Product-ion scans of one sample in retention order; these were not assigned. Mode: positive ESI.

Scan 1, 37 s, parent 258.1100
1) 86.097 / 6.5
2) 104.107 / 100.0
3) 125.000 / 10.4
4) 184.073 / 7.3
5) 258.110 / 18.4

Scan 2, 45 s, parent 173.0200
1) 88.969 / 6.6
2) 90.903 / 5.7
3) 90.948 / 5.4
4) 98.984 / 100.0
5) 105.935 / 13.0
6) 113.964 / 5.0
7) 123.945 / 20.1
8) 128.951 / 38.1
9) 146.961 / 35.1
10) 149.941 / 15.7
11) 150.014 / 6.2

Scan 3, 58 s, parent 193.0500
1) 84.057 / 61.1
2) 87.026 / 5.3
3) 97.028 / 17.6
4) 143.016 / 6.4
5) 147.048 / 100.0
6) 161.027 / 15.0
7) 193.053 / 12.7

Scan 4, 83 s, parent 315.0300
1) 151.050 / 11.8
2) 227.016 / 77.7
3) 273.022 / 16.7
4) 315.032 / 100.0

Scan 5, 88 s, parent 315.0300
1) 157.011 / 4.8
2) 199.021 / 7.6
3) 227.016 / 63.2
4) 273.022 / 20.0
5) 315.032 / 100.0

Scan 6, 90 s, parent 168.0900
1) 120.081 / 100.0
2) 121.084 / 25.1
3) 122.088 / 76.1
4) 153.078 / 4.9
5) 168.091 / 4.3

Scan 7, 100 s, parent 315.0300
1) 149.060 / 3.1
2) 161.096 / 3.8
3) 199.022 / 4.8
4) 227.017 / 76.6
5) 235.072 / 3.4
6) 273.021 / 18.0
7) 315.032 / 100.0

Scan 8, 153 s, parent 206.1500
1) 119.069 / 8.2
2) 145.084 / 12.3
3) 146.060 / 17.9
4) 147.064 / 67.7
5) 160.095 / 7.4
6) 171.064 / 4.9
7) 189.074 / 100.0

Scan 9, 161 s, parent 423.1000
1) 99.055 / 4.2
2) 142.086 / 3.6
3) 159.059 / 15.0
4) 184.097 / 4.7
5) 201.069 / 4.9
6) 213.067 / 30.7
7) 239.046 / 3.9
8) 269.057 / 30.3
9) 295.107 / 4.2
10) 303.137 / 30.8
11) 325.119 / 77.3
12) 343.130 / 28.6
13) 405.085 / 4.5
14) 423.095 / 100.0

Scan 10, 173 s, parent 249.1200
1) 188.094 / 4.3
2) 203.119 / 6.2
3) 216.090 / 7.9
4) 231.113 / 100.0
5) 249.124 / 46.3

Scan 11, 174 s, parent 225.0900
1) 133.076 / 8.3
2) 179.082 / 11.4
3) 207.077 / 100.0
4) 225.089 / 14.3

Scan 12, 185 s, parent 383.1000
1) 98.984 / 5.0
2) 114.037 / 18.6
3) 120.048 / 5.6
4) 124.076 / 13.3
5) 166.086 / 14.0
6) 175.054 / 6.3
7) 192.042 / 55.8
8) 210.053 / 7.2
9) 222.053 / 13.4
10) 243.118 / 5.6
11) 264.063 / 100.0
12) 323.082 / 17.4
13) 341.094 / 98.7
14) 383.095 / 15.2

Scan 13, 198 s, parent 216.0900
1) 117.057 / 11.3
2) 139.076 / 5.1
3) 169.076 / 11.3
4) 170.080 / 100.0

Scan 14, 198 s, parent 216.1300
1) 117.057 / 9.2
2) 139.075 / 4.4
3) 169.076 / 11.7
4) 170.080 / 100.0
5) 216.129 / 41.7

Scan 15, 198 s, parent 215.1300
1) 169.076 / 100.0

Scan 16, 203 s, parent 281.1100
1) 117.055 / 6.7
2) 164.071 / 10.6
3) 249.087 / 100.0
4) 263.100 / 4.2

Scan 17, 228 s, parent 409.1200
1) 243.078 / 6.6
2) 271.071 / 8.1
3) 285.086 / 24.6
4) 289.081 / 24.0
5) 297.086 / 5.6
6) 303.096 / 13.0
7) 307.093 / 10.0
8) 313.082 / 34.2
9) 315.097 / 23.4
10) 331.092 / 100.0
11) 333.108 / 10.8
12) 341.079 / 6.9
13) 345.135 / 4.6
14) 349.103 / 58.1
15) 359.087 / 17.2
16) 367.114 / 7.0
17) 377.096 / 16.1
18) 391.111 / 20.5

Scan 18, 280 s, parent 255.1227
1) 93.070 / 14.7
2) 107.086 / 25.3
3) 109.065 / 29.7
4) 111.044 / 63.3
5) 121.101 / 29.1
6) 123.081 / 57.6
7) 125.060 / 14.0
8) 131.086 / 13.7
9) 135.081 / 18.1
10) 139.112 / 34.7
11) 145.101 / 15.3
12) 149.097 / 51.8
13) 151.076 / 18.3
14) 159.081 / 26.1
15) 161.060 / 13.1
16) 163.076 / 13.2
17) 163.112 / 15.7
18) 167.107 / 53.9
19) 173.096 / 34.4
20) 177.091 / 54.6
21) 191.107 / 100.0
22) 195.101 / 17.1
23) 201.091 / 40.0
24) 209.117 / 49.9
25) 219.102 / 66.2
26) 223.096 / 20.3
27) 237.112 / 60.3
28) 255.121 / 51.6

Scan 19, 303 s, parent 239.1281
1) 85.029 / 41.9
2) 95.049 / 20.6
3) 101.060 / 24.3
4) 105.070 / 16.2
5) 107.086 / 19.5
6) 109.065 / 26.9
7) 109.101 / 20.5
8) 111.044 / 100.0
9) 111.081 / 55.8
10) 113.060 / 60.4
11) 119.086 / 21.6
12) 123.080 / 12.2
13) 133.101 / 23.8
14) 135.081 / 19.0
15) 137.060 / 13.5
16) 137.096 / 17.6
17) 147.117 / 28.3
18) 151.112 / 33.7
19) 161.096 / 33.1
20) 163.076 / 17.0
21) 175.112 / 61.2
22) 179.107 / 61.5
23) 181.086 / 14.1
24) 193.123 / 45.7
25) 198.121 / 27.6
26) 203.107 / 32.5
27) 221.118 / 52.0
28) 239.126 / 63.9

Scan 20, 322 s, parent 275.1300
1) 110.060 / 7.3
2) 159.081 / 6.4
3) 201.089 / 100.0
4) 215.144 / 59.6

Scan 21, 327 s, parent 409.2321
1) 79.054 / 3.7
2) 81.070 / 3.8
3) 95.049 / 3.6
4) 107.086 / 3.6
5) 109.065 / 8.4
6) 119.086 / 4.7
7) 121.065 / 3.6
8) 151.076 / 4.7
9) 159.081 / 3.9
10) 161.097 / 3.3
11) 163.076 / 4.2
12) 163.112 / 3.5
13) 213.128 / 3.7
14) 225.128 / 4.4
15) 283.133 / 3.6
16) 285.113 / 3.6
17) 285.149 / 4.3
18) 299.127 / 3.3
19) 313.109 / 3.7
20) 313.144 / 3.5
21) 327.125 / 4.5
22) 345.134 / 7.4
23) 349.125 / 9.6
24) 363.142 / 4.7
25) 391.137 / 8.0
26) 391.176 / 3.7
27) 391.213 / 3.7
28) 409.227 / 100.0

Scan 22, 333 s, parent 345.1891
1) 84.081 / 10.4
2) 185.027 / 1.6
3) 261.110 / 4.7
4) 264.233 / 2.7
5) 273.167 / 38.7
6) 327.264 / 4.0
7) 345.190 / 100.0

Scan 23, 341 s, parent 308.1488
1) 76.022 / 7.6
2) 81.070 / 6.2
3) 83.049 / 5.6
4) 95.049 / 7.6
5) 111.044 / 6.5
6) 119.086 / 5.9
7) 135.081 / 5.5
8) 145.101 / 6.8
9) 155.070 / 12.5
10) 160.076 / 5.3
11) 162.091 / 6.9
12) 188.107 / 38.9
13) 190.086 / 44.4
14) 205.084 / 18.4
15) 206.081 / 6.7
16) 228.139 / 32.8
17) 231.066 / 8.6
18) 234.077 / 7.7
19) 246.150 / 43.4
20) 247.157 / 41.1
21) 248.096 / 5.9
22) 248.131 / 5.8
23) 264.160 / 14.9
24) 290.110 / 6.0
25) 290.141 / 31.0
26) 291.119 / 6.2
27) 291.147 / 12.8
28) 308.152 / 100.0

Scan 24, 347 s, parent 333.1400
1) 107.086 / 5.0
2) 151.075 / 4.4
3) 213.102 / 4.7
4) 226.074 / 20.8
5) 229.098 / 19.9
6) 240.089 / 10.3
7) 241.097 / 99.1
8) 255.113 / 18.3
9) 273.124 / 12.9
10) 283.108 / 100.0
11) 301.118 / 40.6

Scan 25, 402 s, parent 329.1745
1) 81.070 / 5.6
2) 93.070 / 3.3
3) 100.076 / 5.0
4) 107.086 / 3.9
5) 111.044 / 3.2
6) 121.065 / 3.5
7) 123.044 / 5.0
8) 149.060 / 13.5
9) 157.101 / 4.3
10) 159.117 / 21.9
11) 170.154 / 5.3
12) 171.117 / 3.4
13) 177.055 / 8.2
14) 185.096 / 4.3
15) 189.091 / 5.5
16) 198.149 / 7.8
17) 199.112 / 4.0
18) 203.107 / 11.5
19) 213.092 / 6.7
20) 227.107 / 6.6
21) 231.102 / 7.9
22) 243.102 / 7.3
23) 245.117 / 3.3
24) 255.101 / 4.3
25) 269.154 / 53.9
26) 273.112 / 36.0
27) 311.163 / 14.0
28) 329.172 / 100.0

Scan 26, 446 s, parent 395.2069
1) 75.044 / 6.6
2) 81.070 / 8.5
3) 95.085 / 4.8
4) 105.070 / 4.6
5) 107.086 / 6.4
6) 109.064 / 5.1
7) 123.081 / 13.8
8) 133.101 / 4.3
9) 151.076 / 100.0
10) 161.096 / 5.6
11) 163.112 / 4.7
12) 189.128 / 23.5
13) 207.138 / 43.6
14) 289.107 / 12.2
15) 307.118 / 18.7
16) 345.170 / 15.5
17) 363.181 / 17.4
18) 377.195 / 7.6
19) 395.204 / 64.6

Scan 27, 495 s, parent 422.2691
1) 94.065 / 26.9
2) 105.070 / 15.0
3) 107.073 / 11.4
4) 107.086 / 13.0
5) 110.060 / 19.1
6) 119.086 / 14.5
7) 132.081 / 11.6
8) 133.102 / 13.7
9) 136.076 / 17.5
10) 145.101 / 19.0
11) 147.081 / 12.8
12) 151.076 / 13.6
13) 157.101 / 13.7
14) 163.112 / 12.3
15) 165.091 / 20.6
16) 169.101 / 12.2
17) 184.113 / 15.6
18) 196.111 / 14.5
19) 197.118 / 12.2
20) 203.144 / 25.8
21) 214.123 / 19.0
22) 221.154 / 29.4
23) 298.181 / 19.7
24) 313.202 / 13.6
25) 330.206 / 22.4
26) 399.151 / 19.4
27) 405.269 / 11.6
28) 422.271 / 100.0

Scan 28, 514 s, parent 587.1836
1) 84.960 / 4.0
2) 98.975 / 3.7
3) 116.986 / 3.1
4) 143.002 / 7.3
5) 144.981 / 4.4
6) 161.012 / 8.5
7) 162.992 / 4.5
8) 173.012 / 3.0
9) 182.997 / 6.0
10) 198.958 / 2.5
11) 201.007 / 9.8
12) 224.975 / 1.9
13) 240.969 / 3.5
14) 242.985 / 2.8
15) 246.958 / 5.1
16) 264.969 / 15.6
17) 282.979 / 30.3
18) 287.132 / 41.7
19) 300.990 / 14.6
20) 305.142 / 7.9
21) 357.017 / 2.6
22) 361.169 / 5.7
23) 375.026 / 1.8
24) 527.162 / 3.6
25) 569.174 / 3.3
26) 587.184 / 100.0

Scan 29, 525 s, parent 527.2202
1) 160.998 / 40.4
2) 465.202 / 100.0

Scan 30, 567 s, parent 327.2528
1) 79.055 / 15.6
2) 81.070 / 83.6
3) 83.086 / 17.4
4) 91.054 / 15.6
5) 93.070 / 23.6
6) 95.086 / 96.1
7) 97.065 / 11.0
8) 97.101 / 14.6
9) 98.984 / 14.4
10) 105.070 / 13.8
11) 107.086 / 24.4
12) 109.101 / 54.4
13) 113.096 / 8.7
14) 119.086 / 23.5
15) 121.101 / 45.4
16) 123.117 / 32.0
17) 133.101 / 35.1
18) 135.117 / 49.9
19) 137.133 / 27.1
20) 147.117 / 27.0
21) 149.133 / 12.8
22) 151.148 / 16.7
23) 161.133 / 30.3
24) 175.148 / 15.1
25) 217.196 / 100.0
26) 235.206 / 66.9
27) 309.242 / 37.1
28) 327.251 / 78.6

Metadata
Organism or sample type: Pseudo-nitzschia hasleana
MS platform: Q-Exactive
Study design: Untargeted metabolomics of dissolved organic matter from cultures of five Pseudo-nitzschia species and from coastal seawater samples. Cultures were sampled as filtered (DOM) or unfiltered material, alongside culture medium and procedure blanks.
Extract: unfiltered
Material: culture dissolved organic matter
Dataset: Pseudonitzschia Metabolomes
